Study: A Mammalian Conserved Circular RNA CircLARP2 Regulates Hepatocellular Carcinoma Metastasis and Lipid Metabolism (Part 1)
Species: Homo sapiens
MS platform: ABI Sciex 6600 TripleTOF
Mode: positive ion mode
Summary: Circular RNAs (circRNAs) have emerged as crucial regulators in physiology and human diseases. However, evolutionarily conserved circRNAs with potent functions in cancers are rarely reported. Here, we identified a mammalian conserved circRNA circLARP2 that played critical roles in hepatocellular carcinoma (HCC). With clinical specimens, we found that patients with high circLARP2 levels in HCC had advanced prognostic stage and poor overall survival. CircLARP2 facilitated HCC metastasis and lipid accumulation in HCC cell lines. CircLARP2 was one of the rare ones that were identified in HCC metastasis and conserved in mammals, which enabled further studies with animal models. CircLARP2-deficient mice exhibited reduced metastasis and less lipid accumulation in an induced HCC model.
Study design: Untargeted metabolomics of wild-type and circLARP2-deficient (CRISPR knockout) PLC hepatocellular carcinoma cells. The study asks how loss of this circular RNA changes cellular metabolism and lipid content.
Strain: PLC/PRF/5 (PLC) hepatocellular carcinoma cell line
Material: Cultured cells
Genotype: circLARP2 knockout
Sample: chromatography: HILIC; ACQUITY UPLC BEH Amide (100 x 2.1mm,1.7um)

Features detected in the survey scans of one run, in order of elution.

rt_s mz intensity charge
676 591.533 6.9e6 -
676 1507.183 6.8e6 1
677 658.540 4.2e6 -
678 1499.160 5.5e6 -
679 1524.162 1.0e7 1
679 217.971 3.0e6 -
679 415.319 2.6e6 -
679 482.360 2.4e6 -
680 534.524 9.9e6 1
680 552.534 2.6e6 -
680 1542.217 1.8e7 1
680 1572.227 5.3e6 -
680 638.557 4.5e6 -
681 756.587 5.8e6 -
681 684.554 2.8e6 -
682 714.540 9.6e6 1
682 820.582 7.0e6 1
682 1550.181 3.6e6 -
682 785.623 1.1e7 -
682 832.620 1.1e7 -
682 1568.232 1.0e7 1
682 637.554 9.3e6 -
682 1504.193 5.8e6 -
682 1478.182 5.6e6 1
682 1573.230 4.5e6 1
682 784.561 4.5e6 -
682 1566.204 4.4e6 -
682 1594.250 3.2e6 -
682 1468.921 3.0e6 -
682 645.581 2.8e6 -
682 1596.240 2.2e6 -
683 1534.208 3.8e6 -
683 742.569 3.4e6 -
684 804.589 1.6e7 1
684 540.534 1.3e7 1
684 653.548 1.3e7 1
684 818.601 8.3e6 1
684 776.636 4.8e6 -
684 664.455 3.9e6 -
684 706.537 3.8e6 -
684 844.618 3.4e6 -
684 766.533 2.7e6 -
684 791.567 2.6e6 -
684 1423.126 1.9e6 -
685 764.556 5.1e6 -
685 833.622 5.0e6 -
685 1505.199 4.2e6 -
685 633.580 3.8e6 1
685 1470.112 2.7e6 -
685 314.276 2.4e6 -
685 520.507 2.2e6 -
685 535.507 4.2e6 -
685 792.550 3.3e6 -
685 282.278 2.8e6 -
685 698.507 1.7e6 -
686 782.603 2.6e7 1
686 888.645 2.4e7 1
686 810.634 9.2e6 1
686 1476.159 4.8e6 1
686 797.587 3.0e6 -
686 594.580 1.7e6 -
687 862.630 2.6e7 1
687 629.548 2.3e7 1
687 840.636 1.6e7 -
687 1449.143 1.2e7 1
687 1378.061 3.9e6 1
687 834.595 3.9e6 -
687 1496.108 3.2e6 1
687 829.640 3.1e6 -
687 1132.768 3.0e6 -
687 1584.227 2.9e6 -
687 1427.061 2.4e6 -
687 1586.232 2.0e6 -
687 251.200 2.0e6 -
688 724.523 2.3e7 1
688 735.571 3.0e6 -
688 436.281 2.8e6 -
688 847.686 2.7e6 -
688 850.659 2.2e6 -
688 313.273 8.0e6 -
689 1448.140 1.0e7 -
689 1474.156 8.8e6 1
689 1472.107 7.4e6 1
689 620.486 6.4e6 -
689 1514.150 5.7e6 1
689 716.556 5.4e6 -
689 463.300 4.9e6 -
689 684.531 3.3e6 -
689 1462.125 3.2e6 1
689 1426.059 3.2e6 -
689 279.268 2.7e6 -
689 803.662 2.6e6 -
689 267.287 2.4e6 -
689 597.411 2.3e6 -
689 1133.773 2.2e6 -
690 1434.087 1.2e7 1
690 1460.107 6.9e6 -
690 841.640 3.6e6 -
690 1500.163 3.0e6 1
690 835.599 2.2e6 -
